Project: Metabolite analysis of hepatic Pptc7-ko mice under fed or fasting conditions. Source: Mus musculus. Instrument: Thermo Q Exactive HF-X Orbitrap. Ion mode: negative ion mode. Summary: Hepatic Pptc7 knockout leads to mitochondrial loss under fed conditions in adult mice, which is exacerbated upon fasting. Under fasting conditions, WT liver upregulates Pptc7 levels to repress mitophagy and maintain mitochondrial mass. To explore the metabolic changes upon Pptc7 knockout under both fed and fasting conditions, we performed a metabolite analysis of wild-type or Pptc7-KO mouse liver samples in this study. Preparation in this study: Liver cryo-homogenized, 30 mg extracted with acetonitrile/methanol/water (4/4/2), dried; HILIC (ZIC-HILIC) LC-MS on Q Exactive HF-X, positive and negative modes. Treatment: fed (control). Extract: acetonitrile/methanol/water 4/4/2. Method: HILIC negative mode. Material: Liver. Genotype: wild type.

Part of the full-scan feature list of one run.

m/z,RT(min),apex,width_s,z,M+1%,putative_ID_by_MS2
232.9243,11.82,2.4e7,11,-,-,
611.1450,11.83,1.0e8,3,1,26,
333.0283,11.83,8.4e6,4,2,29,
154.9466,11.83,7.8e6,10,-,-,
667.0646,11.83,6.6e6,3,1,33,
305.0686,11.84,1.4e8,3,2,26,
172.9571,11.84,7.3e7,9,-,-,
232.9786,11.84,1.3e7,8,-,-,
306.0660,11.84,1.2e7,3,2,24,
649.1008,11.84,1.1e7,5,1,29,
173.9567,11.84,7.3e6,8,1,13,
174.9534,11.84,5.4e6,8,-,-,
324.0465,11.87,7.9e6,5,2,26,
146.9650,11.88,6.6e6,4,-,-,
162.9389,11.89,6.8e6,5,-,-,
154.0615,11.96,6.6e6,10,1,6,C6H9N3O2 [M-H]-
156.9900,12.01,6.3e8,11,1,5,
352.9447,12.01,4.8e7,6,1,9,
254.9676,12.01,2.9e7,9,1,7,
450.9218,12.01,2.8e7,6,1,10,
548.8988,12.01,9.6e6,6,1,14,
142.9743,12.02,5.4e6,11,-,-,
159.9643,12.03,5.8e6,9,-,-,
434.9477,12.04,1.2e7,7,1,10,
532.9249,12.04,4.9e6,6,1,13,
336.9709,12.07,1.5e7,10,1,10,
238.9936,12.13,1.6e7,12,-,-,
418.9741,12.13,6.7e6,9,1,11,
320.9969,12.15,2.0e7,9,1,8,
402.9999,12.15,1.4e7,8,1,11,
485.0031,12.16,6.2e6,7,1,14,
140.9076,12.17,1.1e7,8,1,5,
141.1229,12.17,5.5e6,5,1,5,
143.9904,12.18,1.0e7,11,-,-,
124.0006,12.18,8.0e6,11,-,-,
305.0230,12.19,6.2e7,7,1,9,
387.0262,12.19,3.7e7,6,1,10,
469.0290,12.19,1.4e7,6,1,12,
551.0324,12.19,5.2e6,5,1,15,
141.0160,12.21,8.0e8,12,1,5,
223.0195,12.21,8.2e7,8,1,6,
127.0003,12.21,7.1e6,11,1,4,
146.9650,12.31,6.0e7,68,-,-,
140.0109,12.90,1.6e7,4,-,-,
242.0795,14.24,3.2e7,7,1,7,C7H17NO6P-
168.0423,14.24,2.3e7,7,1,4,C4H11NO4P-
313.9308,14.27,2.3e7,523,-,-,
235.9532,14.27,2.2e7,515,-,-,
154.9466,15.95,1.2e7,418,-,-,
372.8649,15.98,5.5e6,367,-,-,
391.9081,16.16,9.4e6,432,1,26,
292.8914,16.17,2.9e7,444,-,-,
292.9457,16.17,1.3e7,483,-,-,
208.9340,16.17,1.0e7,479,-,-,
508.8125,16.17,6.7e6,301,-,-,
172.9571,16.84,1.3e8,528,-,-,
232.9243,16.84,8.2e7,498,-,-,
310.9019,16.84,4.6e7,412,-,-,
370.8686,16.84,3.1e7,367,1,26,
232.9786,16.84,2.5e7,507,-,-,
173.9566,16.84,1.3e7,529,1,14,
233.9238,16.84,1.2e7,497,1,13,
430.8352,16.84,1.1e7,312,1,29,
311.9014,16.84,9.3e6,409,-,-,
234.9212,16.84,8.6e6,498,-,-,
312.8984,16.84,6.5e6,409,-,-,
293.8908,16.84,5.7e6,431,-,-,
286.9118,16.84,5.1e6,443,-,-,
145.0973,17.31,2.3e7,7,1,7,
131.0816,17.31,6.3e6,8,1,5,
155.0009,17.64,1.5e8,540,1,2,
174.9538,17.64,9.1e6,531,-,-,
156.0004,18.59,8.3e6,529,-,-,
156.9976,18.93,6.0e6,540,-,-,
154.9466,19.44,9.1e6,128,-,-,
94.9796,19.84,2.4e7,532,-,-,
572.8053,22.11,5.5e6,20,1,40,
232.9244,22.12,2.7e8,25,-,-,
310.9019,22.12,1.8e8,20,-,-,
292.8915,22.12,1.4e8,20,-,-,
370.8686,22.12,5.3e7,19,1,24,
292.9456,22.12,5.3e7,23,-,-,
233.9238,22.12,4.1e7,23,1,13,
311.9014,22.12,3.7e7,19,-,-,
293.8909,22.12,2.8e7,20,-,-,
312.8985,22.12,2.5e7,20,-,-,
294.8879,22.12,1.9e7,20,-,-,
434.8611,22.12,1.6e7,46,1,27,
430.8352,22.12,9.5e6,13,1,33,
494.8279,22.12,5.0e6,23,-,-,
294.9421,22.12,5.0e6,20,-,-,
512.8384,22.12,4.7e6,35,1,34,
172.9572,22.13,5.2e7,55,-,-,
234.9213,22.13,3.0e7,23,-,-,
154.9466,22.13,8.2e6,56,-,-,
293.9450,22.13,8.0e6,20,1,10,
173.9567,22.13,5.4e6,46,-,-,
372.8649,22.17,9.1e6,18,1,19,
352.8576,22.17,5.6e6,20,1,26,
255.2328,22.25,2.4e7,60,1,17,
283.2642,22.25,1.6e7,51,-,-,
112.9846,22.29,6.2e6,68,1,3,
82.9531,22.36,9.2e6,56,-,-,
374.8943,22.59,6.9e6,57,-,-,
314.9277,22.81,1.0e7,57,-,-,
146.9651,22.95,6.5e7,116,-,-,
143.9905,22.95,8.3e6,39,-,-,
